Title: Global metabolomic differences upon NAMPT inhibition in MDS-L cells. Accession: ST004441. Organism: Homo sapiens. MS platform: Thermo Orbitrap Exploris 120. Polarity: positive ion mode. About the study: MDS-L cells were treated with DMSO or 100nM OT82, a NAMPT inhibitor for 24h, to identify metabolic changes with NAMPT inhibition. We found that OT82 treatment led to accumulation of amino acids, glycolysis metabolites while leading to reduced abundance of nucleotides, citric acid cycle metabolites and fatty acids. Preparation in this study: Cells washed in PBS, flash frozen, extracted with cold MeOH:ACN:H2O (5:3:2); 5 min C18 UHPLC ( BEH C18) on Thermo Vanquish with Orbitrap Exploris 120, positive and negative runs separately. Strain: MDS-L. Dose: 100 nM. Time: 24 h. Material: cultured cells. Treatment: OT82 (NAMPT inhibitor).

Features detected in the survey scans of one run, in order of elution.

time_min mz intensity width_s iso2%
3.42 99.055 3.2e5 2 -
3.42 83.061 2.8e5 2 -
3.42 145.170 1.6e5 1 -
3.42 270.978 3.8e4 83 -
3.43 726.531 7.7e4 6 17
3.43 640.213 7.1e4 14 -
3.43 560.502 5.6e4 10 -
3.43 703.455 3.3e4 5 -
3.45 694.400 8.2e4 3 9
3.45 113.107 7.9e4 1 -
3.45 711.281 3.3e4 2 -
3.45 149.082 3.0e4 1 -
3.45 99.055 4.0e5 1 -
3.45 83.061 3.6e5 1 -
3.45 87.092 2.6e5 1 -
3.45 638.338 2.0e5 2 9
3.45 128.118 1.9e5 4 -
3.45 123.079 1.5e5 3 -
3.45 126.103 1.3e5 1 -
3.45 621.311 1.2e5 2 7
3.45 111.092 9.8e4 1 -
3.45 684.319 9.1e4 3 11
3.45 112.087 7.5e4 3 -
3.45 97.076 7.5e4 4 -
3.45 153.113 6.8e4 2 -
3.45 110.071 6.6e4 1 -
3.45 107.061 6.6e4 1 -
3.45 98.071 6.1e4 3 -
3.45 95.061 5.2e4 2 -
3.45 122.071 4.9e4 5 -
3.45 96.068 4.6e4 1 -
3.45 101.035 4.2e4 1 -
3.45 70.065 3.9e4 1 -
3.45 138.103 3.5e4 3 -
3.45 101.108 3.2e4 1 -
3.45 136.087 2.8e4 5 -
3.46 659.267 5.5e4 2 -
3.48 641.213 3.0e4 13 -
3.48 638.216 2.3e5 14 -
3.48 123.079 9.5e4 3 -
3.49 99.055 2.7e5 4 -
3.49 145.170 1.6e5 4 -
3.49 140.082 8.0e4 3 -
3.49 98.071 4.0e4 3 -
3.49 113.071 3.5e5 4 -
3.49 567.194 1.3e5 8 -
3.49 128.118 1.1e5 3 -
3.49 541.161 4.2e4 8 -
3.49 70.065 2.7e4 2 -
3.50 559.092 3.4e4 8 -
3.50 110.522 2.6e4 1 -
3.50 95.061 4.2e4 4 -
3.51 163.098 1.1e5 3 -
3.51 169.145 5.0e4 1 -
3.51 568.191 3.9e4 8 -
3.51 152.118 2.9e4 4 -
3.51 179.129 2.5e4 2 -
3.51 85.076 2.5e5 3 -
3.51 145.170 1.6e5 2 -
3.51 103.956 8.7e4 6 -
3.51 113.107 6.1e4 4 -
3.51 161.082 3.6e4 5 -
3.51 615.140 2.6e4 12 -
3.51 83.061 1.9e5 4 -
3.51 87.092 1.5e5 3 -
3.51 111.092 7.0e4 4 -
3.51 97.076 5.9e4 3 -
3.51 114.103 2.8e4 3 -
3.52 540.160 1.4e5 8 -
3.52 639.217 1.1e5 14 -
3.52 557.095 1.1e5 9 -
3.52 123.964 1.0e5 2 -
3.52 519.139 6.5e4 8 -
3.52 614.179 3.9e4 11 -
3.52 149.082 3.2e4 3 -
3.52 96.068 2.8e4 3 -
3.52 545.115 2.7e4 8 -
3.53 179.093 5.4e4 3 -
3.53 105.954 4.9e4 55 -
3.54 566.194 3.6e5 8 -
3.56 101.035 3.4e4 4 -
3.58 145.170 1.4e5 4 -
3.59 87.092 3.1e5 1 -
3.59 126.103 1.4e5 1 -
3.59 111.092 1.3e5 1 -
3.59 163.098 1.2e5 2 -
3.59 97.076 1.1e5 1 -
3.59 113.107 1.1e5 1 -
3.59 122.071 8.3e4 3 -
3.59 95.061 8.0e4 1 -
3.59 110.071 7.5e4 1 -
3.59 153.113 5.2e4 1 -
3.59 138.103 4.6e4 1 -
3.59 114.103 4.6e4 2 -
3.59 167.129 4.3e4 1 -
3.59 149.082 4.0e4 4 -
3.59 70.065 3.8e4 1 -
3.59 109.076 2.9e4 2 -
3.59 152.118 2.9e4 1 -
3.59 161.082 2.8e4 1 -
3.59 121.064 2.7e4 4 -
3.59 123.079 2.3e5 3 -
3.59 140.082 1.8e5 3 -
3.59 98.071 9.8e4 3 -
3.59 96.068 6.9e4 5 -
3.59 105.954 5.4e4 10 -
3.59 125.090 5.0e4 3 -
3.59 777.233 2.9e4 4 -
3.59 96.056 2.8e4 3 -
3.60 784.186 5.0e4 4 -
3.60 797.162 4.8e4 4 -
3.60 776.233 3.8e4 5 -
3.61 805.265 3.8e4 5 -
3.61 87.092 4.8e5 1 -
3.61 128.118 4.2e5 1 -
3.61 126.103 2.6e5 1 -
3.61 97.076 2.2e5 1 -
3.61 111.092 2.2e5 1 -
3.61 112.087 1.8e5 1 -
3.61 110.071 1.4e5 1 -
3.61 113.107 1.3e5 1 -
3.61 153.113 1.2e5 1 -
3.61 163.098 1.1e5 1 -
3.61 107.061 1.0e5 1 -
3.61 95.061 8.8e4 1 -
3.61 140.118 7.6e4 1 -
3.61 125.107 7.1e4 1 -
3.61 70.065 6.7e4 2 -
3.61 155.129 6.6e4 1 -
3.61 138.103 6.5e4 1 -
3.61 136.087 6.4e4 3 -
3.61 101.108 6.3e4 2 -
3.61 108.068 6.2e4 1 -
3.61 125.071 6.1e4 2 -
3.61 151.098 5.4e4 1 -
3.61 169.145 5.3e4 1 -
3.61 167.129 5.1e4 1 -
3.61 149.082 4.6e4 1 -
3.61 109.076 4.2e4 1 -
3.61 101.035 4.0e4 2 -
3.61 176.106 4.0e4 2 -
3.61 131.082 4.0e4 3 -
3.61 154.134 3.8e4 3 -
3.61 142.134 3.8e4 4 -
3.61 82.053 3.3e4 1 -
3.61 120.056 3.1e4 1 -
3.61 129.066 2.9e4 2 -
3.61 139.123 2.8e4 4 -
3.61 148.087 2.6e4 2 -
3.61 202.109 2.6e4 2 -
3.62 781.188 2.0e5 5 52
3.62 806.263 3.2e4 5 -
3.62 804.264 5.5e4 5 -
3.62 798.163 3.6e4 4 51
3.65 145.170 1.7e5 6 -
3.65 83.061 4.4e5 1 -
3.65 87.092 3.1e5 2 -
3.65 128.118 2.4e5 2 -
3.65 163.098 1.3e5 2 -
3.65 179.093 5.5e4 1 -
3.65 138.066 2.8e4 3 -
3.67 686.440 1.2e5 11 -
3.68 99.055 4.6e5 1 -
3.68 97.076 1.0e5 1 -
3.68 161.082 4.5e4 4 -
3.68 160.074 2.8e4 5 -
3.69 663.454 4.7e4 7 17
3.69 110.522 2.8e4 3 -
3.69 687.443 2.7e4 10 -
3.69 145.170 1.6e5 2 -
3.70 83.061 3.8e5 1 -
3.70 87.092 3.5e5 2 -
3.70 163.098 1.2e5 3 -
3.70 97.076 1.1e5 1 -
3.70 153.113 9.4e4 3 -
3.70 95.061 7.9e4 1 -
3.70 167.129 5.4e4 2 -
3.70 138.103 5.2e4 2 -
3.70 176.106 4.7e4 4 -
3.70 151.098 4.5e4 3 -
3.70 181.145 3.1e4 2 -
3.70 685.436 2.7e5 9 -
3.70 709.516 2.7e5 9 4
3.70 736.544 3.9e4 10 -
3.70 686.201 2.7e4 10 -
3.71 680.481 4.6e4 7 -
3.71 87.092 3.1e5 1 -
3.71 126.103 1.6e5 3 -
3.71 112.087 1.3e5 3 -
3.71 107.061 8.1e4 4 -
3.71 140.118 4.4e4 3 -
3.71 82.053 3.4e4 4 -
3.71 167.093 2.8e4 1 -
3.71 135.079 2.5e4 6 -
3.72 83.061 3.6e5 2 -
3.72 111.092 1.3e5 2 -
3.72 113.108 1.1e5 1 -
3.72 97.076 9.7e4 2 -
3.72 95.061 5.5e4 2 -
3.72 114.103 4.8e4 3 -
3.73 684.203 6.4e4 10 -
3.74 436.342 2.4e5 3 -
3.74 803.544 2.1e5 3 17
3.74 149.023 4.3e4 4 -
3.74 454.293 9.7e4 3 -
3.75 83.061 4.3e5 1 -
3.75 99.055 4.3e5 1 -
3.75 110.071 9.7e4 2 -
3.75 481.254 4.4e4 2 -
3.75 430.244 2.9e4 4 -
3.75 113.071 4.0e5 2 -
3.75 111.092 1.6e5 1 -
3.75 153.113 1.1e5 2 -
3.75 97.076 1.0e5 1 -
3.75 113.107 9.9e4 2 -
3.75 163.098 8.7e4 2 -
3.75 155.129 6.5e4 2 -
3.75 95.061 4.8e4 2 -
3.75 169.145 4.5e4 1 -
3.75 167.129 3.9e4 1 -
3.75 154.134 3.4e4 1 -
3.75 194.140 2.9e4 2 -
3.76 243.942 1.4e5 2 -
3.76 174.128 1.4e5 43 -
3.76 107.967 7.9e4 2 -
3.76 311.929 6.3e4 1 -
3.76 515.892 6.1e4 1 -
3.76 651.867 3.8e4 1 -
3.76 349.183 3.7e4 3 -
3.76 712.235 3.6e4 12 58
3.76 326.877 2.1e5 3 -
3.76 393.298 1.9e5 3 -
3.76 462.852 1.4e5 2 -
3.76 447.904 8.3e4 2 -
3.76 379.917 7.4e4 2 -
3.76 598.827 7.3e4 2 -
3.76 229.141 6.0e4 8 -
3.76 583.879 4.3e4 1 -
3.76 175.954 3.1e4 2 -
3.76 284.207 3.0e4 2 -
3.77 448.291 3.7e5 5 -
3.77 252.876 2.6e5 2 -
3.77 320.864 2.3e5 2 -
3.77 162.907 2.0e5 2 -
3.77 388.851 2.0e5 2 -
3.77 184.889 2.0e5 2 -
3.77 456.839 1.8e5 2 -
3.77 592.814 1.5e5 2 -
3.77 217.105 1.5e5 8 -
3.77 524.826 1.4e5 2 -
3.77 530.839 1.3e5 3 -
3.77 261.131 1.1e5 7 -
3.77 660.801 9.5e4 2 -
3.77 429.240 8.4e4 4 -
3.77 728.789 6.7e4 1 -
3.77 666.814 6.6e4 2 -
3.77 284.910 6.6e4 3 -
3.77 298.882 5.1e4 2 -
3.77 305.157 5.1e4 3 -
3.77 518.376 3.6e4 2 -
3.77 864.764 3.5e4 2 -
3.77 802.789 3.5e4 2 -
3.77 734.802 3.3e4 2 -
3.77 163.907 2.8e4 1 -
3.77 472.902 3.7e5 2 -
3.77 118.123 2.2e5 1 -
3.77 101.071 2.1e5 3 -
3.77 850.555 9.6e4 2 -
3.77 105.043 6.9e4 2 -
3.77 796.776 6.0e4 1 -
3.77 757.852 5.2e4 1 -
3.77 762.820 4.3e4 2 -
3.77 127.087 3.9e4 6 -
3.77 830.807 3.5e4 1 -
3.77 772.526 3.4e4 2 -
3.77 132.003 2.8e4 1 -
3.77 767.541 2.7e4 1 -
3.77 185.115 2.7e4 2 -
3.78 420.885 3.9e5 2 -
3.78 352.898 3.2e5 2 -
3.78 488.873 3.2e5 2 -
3.78 556.860 2.6e5 2 -
3.78 872.832 1.9e5 1 -
3.78 744.852 1.9e5 2 -
3.78 624.848 1.8e5 1 -
3.78 218.920 1.8e5 3 -
3.78 692.835 1.7e5 2 -
3.78 69.045 1.7e5 5 -
3.78 804.845 1.7e5 1 -
3.78 974.814 1.7e5 1 -
3.78 676.865 1.6e5 2 -
3.78 940.820 1.3e5 1 -
3.78 736.858 1.3e5 1 -
3.78 760.823 1.2e5 2 -
3.78 880.826 1.2e5 1 -
3.78 88.076 1.1e5 19 -
3.78 490.869 9.6e4 2 -
3.78 948.814 9.0e4 1 -
3.78 354.895 8.6e4 2 -
3.78 828.810 8.1e4 1 -
3.78 896.797 7.7e4 1 -
3.78 558.857 7.3e4 2 -
3.78 589.853 7.1e4 1 -
3.78 927.820 6.6e4 1 -
3.78 598.848 5.0e4 1 -
3.78 867.819 4.7e4 1 -
3.78 961.813 4.2e4 1 -
3.78 941.321 4.0e4 1 -
3.78 766.538 3.4e4 2 -
3.78 267.978 3.0e4 2 -
3.78 782.568 4.2e5 2 8
3.78 194.118 3.4e5 1 -
3.78 172.094 2.7e5 1 -
3.78 88.112 2.6e5 3 -
3.78 413.885 1.9e5 2 -
3.78 808.583 1.8e5 2 -
3.78 136.062 1.6e5 3 -
3.78 481.873 1.5e5 2 -
3.78 780.553 1.2e5 1 -
3.78 549.860 1.0e5 1 -
3.78 754.537 1.0e5 2 -
3.78 768.554 8.5e4 3 -
3.78 121.065 8.5e4 1 -
3.78 106.086 7.5e4 1 -
3.78 859.833 6.4e4 1 -
3.78 790.537 6.3e4 2 -
3.78 225.135 5.6e4 1 -
3.78 746.511 5.0e4 2 -
3.78 315.168 4.1e4 1 -
3.78 832.584 3.8e4 2 -
3.78 650.851 3.6e4 1 -
3.78 685.835 3.2e4 1 -
3.79 165.114 4.5e5 1 -
3.79 330.204 4.4e5 1 -
3.79 123.964 4.0e5 3 -
3.79 353.220 3.6e5 1 -
3.79 186.196 3.3e5 1 -
3.79 103.956 3.3e5 2 -
3.79 350.115 2.9e5 1 -
3.79 248.164 2.8e5 1 -
3.79 73.089 2.5e5 2 -
3.79 206.140 2.4e5 1 -
3.79 289.177 2.3e5 1 -
3.79 242.925 2.0e5 2 -
3.79 105.954 1.7e5 2 -
3.79 158.154 1.6e5 2 -
3.79 222.954 1.4e5 1 -
3.79 277.910 1.2e5 2 -
3.79 576.845 8.9e4 1 -
3.79 304.895 3.2e5 1 -
3.79 359.877 3.2e5 1 -
3.79 128.143 2.8e5 1 -
3.79 224.992 1.9e5 3 -
3.79 209.946 1.4e5 1 -
3.79 213.142 1.2e5 1 -
3.79 92.005 4.8e5 2 -
3.79 354.932 4.7e5 4 -
3.79 118.086 4.6e5 2 -
3.79 93.503 4.2e5 1 -
3.79 311.896 4.1e5 1 -
3.79 333.914 3.7e5 1 -
3.79 102.553 3.5e5 1 -
3.79 210.013 3.4e5 2 -
3.79 315.929 3.2e5 2 -
3.79 336.908 3.0e5 1 -
3.79 309.895 2.8e5 2 -
3.79 101.009 2.7e5 2 -
3.79 411.820 2.1e5 1 -
3.79 482.721 1.7e5 1 -
3.79 185.627 1.1e5 1 -
3.80 106.520 4.6e5 2 -
3.80 119.957 4.5e5 1 -
3.80 142.984 4.2e5 1 -
3.80 309.900 4.2e5 1 -
3.80 169.984 4.1e5 2 -
3.80 118.028 3.8e5 1 -
3.80 290.887 3.7e5 1 -
3.80 116.962 3.5e5 2 -
3.80 124.964 3.3e5 2 -
3.80 331.914 3.2e5 1 -
3.80 407.825 3.0e5 1 -
3.80 128.019 3.0e5 1 -
3.80 187.995 2.8e5 2 -
3.80 304.917 2.8e5 1 -
3.80 190.489 2.7e5 1 -
3.80 88.004 2.5e5 1 -
3.80 135.970 2.3e5 2 -
3.80 100.957 2.2e5 2 -
3.80 296.966 2.1e5 1 -
3.80 92.004 2.1e5 1 -
3.80 113.515 2.1e5 2 -
3.80 169.046 2.0e5 1 -
3.80 147.952 1.9e5 1 -
3.80 187.979 1.7e5 2 -
3.80 271.106 1.7e5 2 -
3.80 221.994 1.6e5 3 -
3.80 174.957 1.6e5 2 -
3.80 121.023 4.4e5 2 -
3.80 70.991 4.3e5 2 -
3.80 114.558 4.1e5 2 -
